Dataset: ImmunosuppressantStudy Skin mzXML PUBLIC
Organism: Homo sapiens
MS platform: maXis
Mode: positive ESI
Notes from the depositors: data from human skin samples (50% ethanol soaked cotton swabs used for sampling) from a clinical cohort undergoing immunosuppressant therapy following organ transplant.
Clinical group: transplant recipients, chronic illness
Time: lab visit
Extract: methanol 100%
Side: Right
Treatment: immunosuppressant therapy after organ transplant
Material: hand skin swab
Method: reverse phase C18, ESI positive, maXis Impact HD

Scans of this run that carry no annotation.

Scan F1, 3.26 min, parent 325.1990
325.1973	100
181.0509	23
137.0602	21
165.0935	18
135.0797	17
145.1044	17
323.1847	16
323.1458	15
109.0656	15
123.0807	14
151.0748	14
171.0807	13
119.0829	13
151.1146	13
99.0437	12
131.0848	12
163.1151	12
95.0494	12
147.1168	12
196.0954	11
187.0782	11
175.0744	10
189.1062	9
247.1031	9
289.1708	9
91.0563	9
163.0730	9
105.0722	8
109.0275	8
97.0650	8
189.0843	8
207.1426	8
191.0815	8
213.1261	8
133.0643	8
133.1033	8

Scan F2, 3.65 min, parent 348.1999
165.1285	100
133.1006	82
189.1339	82
123.0809	72
127.1107	72
207.1016	69
169.0991	68
123.1142	60
161.0529	60
134.0996	58
150.0928	58
190.1045	58
333.1998	58
191.1052	55
214.1800	55
196.0676	54
267.1207	54
293.2097	54
305.1780	54
337.1202	54
129.0832	52
147.1210	52
164.1458	52
183.1403	52
331.1890	52
81.0666	51
107.0857	51
275.1983	51
176.1660	49
207.1364	49
125.0967	48
135.1156	48
160.0864	48
233.1320	48
237.1107	48
109.1000	46

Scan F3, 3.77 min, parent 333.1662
333.1659	100
91.0515	77
210.1198	75
125.0608	70
163.1082	56
127.1088	52
211.1163	52
253.0457	52
149.0946	49
209.1162	48
231.1382	48
297.2074	48
127.0414	45
238.1238	44
331.2127	43
175.0788	41
126.0621	39
164.0948	39
137.0639	38
121.0620	37
181.1187	37
305.1479	37
80.0495	35
99.0442	35
144.0653	35
257.1359	35
191.1069	34
192.1092	34
269.0477	34
105.0717	33
107.0859	33
144.9750	33
150.1298	33
155.1137	33
165.0668	33
183.1161	33

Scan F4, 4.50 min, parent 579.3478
579.3474	100
577.3334	97
463.2669	37
437.2476	25
379.2080	19
519.2917	18
293.1415	13
419.2407	13
461.2584	12
141.0915	12
135.1139	12
462.2548	11
145.0983	11
245.1377	11
151.0769	11
223.1341	11
364.1844	11
521.3032	11
193.1181	11
334.1759	11
125.0979	10
353.2014	10
133.0879	10
464.2661	10
179.1051	10
265.1403	9
503.2950	9
87.0414	9
153.0909	9
193.0814	9
285.1467	9
377.2213	9
177.0874	9
363.1717	9
405.2336	9
123.0818	8

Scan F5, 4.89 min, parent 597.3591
597.3595	100
595.3479	17
409.1853	9
423.1988	8
409.2240	7
213.1117	7
407.2399	6
424.2091	6
85.0648	6
125.0958	6
161.0958	6
353.2334	6
175.1137	6
227.1282	6
153.0903	5
197.0782	5
107.0858	5
165.0900	5
245.1382	5
295.1873	5
354.2272	5
509.2334	5
95.0513	5
173.1211	5
183.1017	5
119.0871	5
139.0744	5
233.1524	5
285.1433	5
293.1380	5
379.2074	5
233.1136	5
194.0844	4
241.1385	4
225.1094	4
127.1110	4

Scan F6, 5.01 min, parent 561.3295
561.3370	100
189.1127	58
227.1302	38
213.1120	31
559.3182	30
171.1011	29
387.2371	28
505.3188	25
217.1443	22
153.0898	21
175.0942	21
125.0959	20
99.0805	19
363.2132	19
157.0860	19
421.2527	19
209.1198	18
133.0990	18
369.2221	17
377.2383	17
199.1324	15
447.2765	15
363.2613	15
123.0818	14
175.1131	13
161.0961	13
245.1402	13
293.2109	13
361.1988	13
388.2234	13
541.3104	13
544.3459	13
141.0928	13
543.2991	13
139.1116	12
166.0948	12

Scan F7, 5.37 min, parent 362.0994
151.0396	100
321.0655	96
303.0536	76
285.0438	39
105.0319	38
267.0332	35
229.0848	34
322.0695	27
201.1456	26
278.0459	25
152.0424	24
274.0171	23
230.0907	22
319.0266	16
304.0570	15
260.0387	14
202.1518	13
151.0696	13
232.0737	11
317.0362	11
256.0045	11
268.0347	10
275.0198	10
343.2503	9
159.0811	8
324.0319	8
196.1066	8
237.1046	8
306.0471	8
241.1263	7
199.1486	7
217.1454	7
257.0139	7
241.2159	7
281.0255	7
314.0124	7

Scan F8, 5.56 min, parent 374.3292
269.2678	100
255.2318	54
268.2617	43
254.2510	22
109.1025	12
270.2720	8
256.2354	8
107.0832	8
198.1926	7
97.1004	7
357.2124	6
133.1044	6
160.1066	6
192.1059	5
215.0932	5
123.0289	5
148.0643	5
229.1176	5
133.0777	5
210.0500	5
237.1507	5
256.1119	5
374.3263	5
291.2354	5
119.0459	5
151.1133	5
99.0786	5
109.0693	5
231.1507	5
246.2151	5
301.2192	5
355.2203	5
91.0523	4
193.1960	4
131.1120	4
372.2440	4

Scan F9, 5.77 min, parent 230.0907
151.0388	100
105.0326	21
108.0195	16
95.0492	15
152.0430	12
106.0347	11
148.0703	10
96.0595	8
167.8973	8
182.0802	7
91.0513	7
93.0369	7
121.1016	7
150.8628	7
172.0826	7
228.2661	5

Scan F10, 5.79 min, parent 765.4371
765.4380	100
227.2013	35
763.4200	28
227.1273	28
577.3343	16
437.2135	14
125.0965	12
415.2305	11
351.2150	10
438.2186	9
211.0961	8
258.2759	8
123.0820	8
578.3405	8
245.1411	8
189.1129	7
165.0937	7
399.2356	7
141.0938	6
275.2047	6
228.2075	6
395.2414	6
133.0838	6
397.2173	6
191.1090	6
351.2493	6
398.2217	6
309.1649	6
209.1541	5
416.2379	5
762.4102	5
411.1898	5
579.3473	5
520.3393	5
352.1772	5
421.2350	5

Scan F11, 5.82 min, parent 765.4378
765.4382	100
227.2006	23
227.1267	19
437.2179	19
577.3338	17
763.4273	14
211.0976	12
578.3365	8
245.1382	8
351.2118	7
228.1343	7
439.2301	7
570.3313	7
438.2214	7
189.1121	6
747.4554	6
193.1224	5
762.4076	5
171.1012	5
263.1679	5
665.3429	5
165.0910	5
135.0468	5
143.1108	4
319.2273	4
521.2029	4
415.2415	4
276.2016	4
286.1902	4
333.2011	4
397.2265	4
591.3071	4
147.1183	4
85.0721	4
433.2624	4
171.1251	4

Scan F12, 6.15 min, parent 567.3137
567.3134	100
379.2075	26
393.2260	19
193.1241	18
197.0793	15
565.3384	14
123.1194	13
394.2256	11
423.2038	11
189.1151	11
143.1124	9
564.3571	9
175.0959	9
214.1130	9
223.1523	9
146.0970	8
199.1441	8
229.1688	8
253.1935	8
302.1358	8
169.0992	8
249.1517	8
163.1523	8
119.0828	8
295.2080	8
339.2040	8
372.2436	8
111.0767	7
147.0783	7
157.1170	7
213.1182	7
249.0699	7
284.1758	7
451.2819	7
109.0657	7
117.0725	7

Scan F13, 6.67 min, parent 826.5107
425.2128	100
426.2166	33
283.2618	19
365.1894	12
133.0875	8
227.1290	7
311.2875	7
221.1402	7
177.1113	6
245.1364	5
184.0751	5
87.0444	5
355.2848	5
239.2367	5
313.2714	5
425.2742	5
189.1212	5
232.1289	5
823.4868	5
441.2715	4
189.0866	4
427.2257	4
465.2652	4
257.1883	4
824.5215	4
284.2634	4
824.4286	4
229.1399	4
823.4396	4
467.3778	3
91.0531	3
297.2086	3
399.2350	3
157.0840	3
165.0881	3
111.1229	3

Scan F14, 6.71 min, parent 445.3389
443.3330	100
445.3394	10

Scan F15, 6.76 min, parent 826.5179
283.2636	100
133.0854	20
184.0726	16
284.2671	12
824.4929	12
117.0924	12
824.5336	11
823.5332	10
177.1116	9
235.1342	8
515.3324	8
221.1383	7
824.9955	7
824.7625	7
227.1329	6
331.1735	6
823.4607	6
137.0957	6
289.1390	6
821.0104	6
231.1390	6
395.2141	6
415.2242	5
285.2729	5
600.3715	5
89.0587	5
245.1364	5
115.0730	5
397.2159	5
521.3534	5
151.0765	5
195.1264	5
355.2799	5
415.2526	5
807.4692	5
293.2085	5

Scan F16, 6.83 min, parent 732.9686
255.2324	100
283.2639	61
256.2356	19
133.0860	12
284.2663	10
177.1118	10
89.0601	7
283.1745	5
311.2954	3

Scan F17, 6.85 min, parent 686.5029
255.2325	100
283.2634	59
256.2357	22
284.2661	13
133.0857	11
177.1124	8
89.0589	5
311.2946	5
227.1271	4
221.1396	3

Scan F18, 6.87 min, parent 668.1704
283.2639	100
133.0856	20
284.2680	19
177.1125	15
311.2950	14
333.1915	7
188.1054	6
89.0596	6
377.2119	5
665.4167	5
285.2722	5
283.1749	5
312.2988	4
199.0938	4
441.2706	4
134.0913	4
245.1410	4
569.3169	4
589.4332	4
243.1216	4
189.1133	3
349.1851	3
166.0900	3
239.2389	3
221.1388	3
355.2812	3
595.3289	3
309.1924	3
421.2371	3
144.0801	3

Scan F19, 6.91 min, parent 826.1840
283.2630	100
284.2668	25
311.2940	22
177.1120	15
89.0584	10
133.0860	10
188.1000	5
312.2975	5
283.1745	5
327.2029	5
199.0908	5
485.3172	5
87.0438	5
543.3294	5
823.4727	5
113.0614	5
221.1393	5
815.4557	4
207.1013	4
175.0987	3
824.4714	3
222.1502	3
232.1275	3
822.5002	3
265.1656	3
327.2824	3
115.0744	3
421.2385	3
727.4113	3
767.4601	3
823.5603	3
201.1132	3

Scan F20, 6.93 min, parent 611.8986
283.2638	100
311.2939	27
133.0858	13
284.2682	13
89.0584	9
312.2971	9
437.2343	8
283.1725	8
109.0999	6
177.1125	5
87.0427	5
435.2282	5
199.0941	5
569.3127	5
525.2868	5
131.0683	5
149.0946	5
333.1866	5
377.2128	5
178.1119	5
221.1415	4
289.1660	4
393.2162	4
121.1037	4
124.0791	4
157.1011	4
247.1370	4
463.2441	4
609.4659	4
219.1249	4
438.2330	4
227.1198	4
287.1442	4
375.1985	4
457.2858	3
481.2640	3

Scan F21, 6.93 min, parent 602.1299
283.2637	100
284.2672	26
311.2935	25
133.0872	20
177.1111	15
227.1325	10
569.3116	9
312.3013	7
102.0662	7
221.1379	7
307.1892	6
95.0877	6
117.0904	6
333.1862	6
377.2179	6
125.0944	6
199.0992	6
265.1639	5
420.2409	5
210.1122	5
309.1720	5
89.0580	5
190.1196	5
399.2309	5
228.1337	5
397.2195	5
283.0926	4
525.2863	4
131.0676	4
149.0998	4
313.3041	4
144.0773	4
177.1755	4
253.1312	4
419.2221	4
471.2936	4

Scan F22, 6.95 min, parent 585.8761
283.2624	100
133.0874	51
311.2958	48
177.1112	17
312.3006	17
227.1271	16
147.0783	14
125.0952	13
89.0578	13
525.2855	13
189.1104	12
284.2674	12
221.1394	12
377.2122	12
327.1979	11
85.0299	11
97.1004	10
397.2145	10
188.1109	10
111.0842	10
119.0916	9
305.1504	9
583.3545	9
125.0672	9
582.5984	9
102.0690	8
567.3441	8
584.3485	8
275.1756	8
317.1753	8
113.0609	7
85.1052	7
141.0930	7
141.1332	7
147.1142	7
211.1280	7

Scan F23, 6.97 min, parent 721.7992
283.2634	100
284.2670	23
133.0870	13
177.1123	11
719.4509	6
311.2941	6
89.0589	4
285.2683	3
377.2149	3

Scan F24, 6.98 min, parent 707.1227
283.2635	100
284.2669	25
133.0861	15
177.1124	12
311.2943	8
89.0594	7
221.1389	5
705.4207	5
421.2394	4
377.2152	4
283.1759	3
175.0981	3

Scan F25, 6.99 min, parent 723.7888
311.2946	100
283.2626	67
312.2985	25
177.1133	19
133.0858	18
284.2668	17
721.4520	15
89.0599	13
221.1389	10
377.2150	7
175.0975	6
144.0772	5
227.1305	5
80.0541	5
333.1866	5
291.1980	4
283.1765	4
139.1094	4
701.3807	4
166.0917	4
117.0925	4
109.0995	4
146.0959	4
507.2674	4
309.1880	3
211.0921	3
249.1069	3
124.0811	3
193.1213	3
239.1423	3
657.3629	3
313.3030	3
349.1810	3

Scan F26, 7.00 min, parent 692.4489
283.2635	100
284.2655	35
227.1294	16
133.0856	15
311.2943	12
177.1121	8
221.1375	7
189.1121	7
377.2182	5
89.0597	5
95.0834	5
415.2306	5
239.1481	4
690.4623	4
397.2233	4
102.0674	4
421.2363	4
285.2696	4
349.1848	4
333.1891	4
485.3098	4
659.4552	4
283.1782	4
309.1899	4
87.0433	4
125.0951	4
689.4225	4
123.0819	3
613.3365	3
167.1072	3
166.0906	3
81.0701	3

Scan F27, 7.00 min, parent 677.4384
283.2633	100
284.2668	24
133.0862	13
177.1118	9
89.0580	7
377.2165	5
675.4312	5
166.0899	4
283.1778	4
285.2697	4
221.1380	4
421.2401	4
227.1263	3
311.2959	3
117.0904	3

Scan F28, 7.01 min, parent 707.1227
311.2947	100
312.2973	26
133.0855	17
177.1125	14
283.2637	8
89.0591	8
188.1024	5
87.0431	5
313.3007	5
124.0813	4
377.2173	4
705.4185	4
283.1750	4
221.1404	3

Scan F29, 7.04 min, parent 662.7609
283.2626	100
311.2945	36
133.0843	21
312.2989	20
284.2646	15
177.1122	15
184.0708	12
353.2636	12
188.1068	9
125.0967	9
121.0989	8
144.0746	8
227.1275	7
285.2715	7
333.1944	7
133.1048	7
327.2835	6
660.4194	6
89.0586	6
187.1429	6
335.2510	6
377.2103	6
333.1467	5
95.0833	5
421.2321	5
245.1354	5
193.1087	5
327.2097	5
457.2686	5
175.0909	5
283.1702	5
644.4262	5
124.0875	5
205.1205	5
221.1426	5
245.2273	5

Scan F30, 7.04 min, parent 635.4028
283.2623	100
284.2650	23
133.0860	20
177.1120	10
633.4417	9
285.2665	7
635.4046	7
311.2934	7
421.2385	6
89.0591	6
375.2016	6
419.2241	5
287.1460	5
377.2121	5
87.0435	4
283.1756	4
333.1873	4
457.2704	4
227.1277	4
199.0941	4
327.1538	4
117.0896	4
312.2939	3
221.1371	3
613.3365	3
188.1040	3
632.4176	3
243.1236	3
525.2853	3
195.1286	3

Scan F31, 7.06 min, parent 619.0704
283.2635	100
540.0038	35
284.2659	26
477.9889	17
413.9758	12
125.0954	12
177.1121	12
393.9718	11
311.2919	11
455.9883	10
133.0855	9
227.1281	8
351.9601	8
327.1972	7
373.9682	7
333.1629	7
558.0118	7
89.0604	6
377.2114	6
333.1902	6
475.9920	5
171.0988	5
291.1533	5
329.9599	5
415.9709	5
617.3989	5
289.9449	5
378.2155	5
309.2730	5
499.3258	5
144.0803	4
599.8427	4

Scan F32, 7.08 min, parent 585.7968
283.2632	100
277.2127	28
311.2947	24
284.2665	23
133.0880	21
312.2961	18
333.1429	17
278.2197	14
89.0621	12
317.1730	10
177.1095	9
507.2716	9
225.1151	9
227.1305	9
239.1472	8
333.1923	8
199.0988	7
284.1724	7
331.1681	7
235.1661	7
265.1594	7
309.2792	7
377.2131	7
165.0911	6
187.1125	6
231.1476	6
241.1035	6
113.0608	6
195.1305	6
583.3788	6
129.0470	6
144.0772	6
221.1379	6
281.2459	6
274.1444	6
283.1736	6

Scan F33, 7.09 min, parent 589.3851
283.2627	100
284.2666	22
317.1727	18
227.1294	16
177.1132	15
587.3952	14
133.0869	13
233.1158	11
277.2086	11
403.2862	11
587.3872	11
587.3673	10
293.1770	9
232.1357	9
125.0933	8
180.1798	8
89.0499	8
285.2728	7
283.1752	7
311.2955	7
189.1128	7
183.1403	6
421.2426	6
175.0956	6
318.2400	6
472.3058	6
86.1057	6
111.1154	6
157.0845	6
265.1422	6
586.3886	6
171.1315	5

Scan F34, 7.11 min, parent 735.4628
311.2945	100
312.2975	25
735.4643	23
133.0860	18
177.1119	15
89.0601	7
283.1747	6
547.3552	5
437.2151	5
221.1378	5
733.4432	5
267.2682	4
144.0751	4
377.2178	4
87.0438	3
732.4367	3

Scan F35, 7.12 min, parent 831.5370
283.2640	100
284.2668	27
227.1282	14
133.0855	13
311.2956	12
171.1006	11
89.0582	11
189.1117	11
99.0796	9
347.2536	9
829.5073	9
829.4636	8
287.2083	7
175.1472	7
486.3134	7
124.0847	7
177.1136	7
495.3191	7
273.1942	7
467.3417	7
502.3566	7
189.1391	7
767.8345	7
501.3592	6
371.2425	6
119.0849	6
358.4344	6
291.1939	6
189.1665	6
199.0962	6
283.1718	6
499.3632	6
222.1270	5
329.1765	5
505.3692	5
678.4718	5

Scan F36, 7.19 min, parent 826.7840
311.2950	100
312.2977	21
133.0874	20
177.1129	19
463.3047	8
221.1368	8
465.3239	7
89.0591	6
384.1932	6
283.1725	6
210.1147	6
471.3014	5
188.1026	5
166.0911	5
824.4980	5
467.3416	4
377.2098	4
824.5565	4
153.0925	4
639.3577	4
443.2635	3
159.1003	3
466.3279	3

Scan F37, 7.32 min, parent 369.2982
369.2971	100
268.2602	15
324.3173	12
135.0800	7
170.9950	7
171.1122	6
306.2937	6
175.0974	6
328.1389	6
367.2339	6
111.0453	6
167.0720	6
95.0870	5

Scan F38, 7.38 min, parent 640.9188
311.2945	100
312.2966	28
133.0871	22
377.2139	11
333.1892	8
221.1387	8
95.0844	7
283.1730	6
239.1529	6
131.0704	6
177.1123	6
345.2053	6
515.3156	6
97.1024	5
393.2037	5
421.2358	5
125.0956	5
529.3477	5
331.1704	5
177.1624	5
277.1864	5
337.0280	5
89.0584	4
217.1563	4
639.4174	4
135.0834	4
441.2729	4
638.4091	4
257.1519	4
471.2982	4
525.2774	4
155.0942	4
399.3420	4
445.2827	4
137.1297	4
277.1632	4

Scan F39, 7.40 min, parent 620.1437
311.2949	100
540.0042	22
312.2976	21
558.0141	15
177.1125	13
133.0867	12
475.9910	9
319.1897	9
415.9752	9
477.9900	9
221.1365	9
290.9275	8
457.9879	7
333.1823	6
377.2203	6
227.1274	6
617.4324	6
541.0060	5
569.3105	5
331.9548	5
481.2513	5
89.0608	5
318.1719	5
393.9644	4
421.2399	4
617.3849	4
188.1099	4
319.1539	4
203.1321	4
437.2386	4
455.9919	4
530.3036	4
618.3905	4
199.1016	4
263.1564	4
551.3053	4

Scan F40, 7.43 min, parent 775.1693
311.2948	100
133.0860	20
312.2986	18
177.1131	11
89.0596	6
221.1385	5
421.2455	4
95.0864	4
773.5043	3
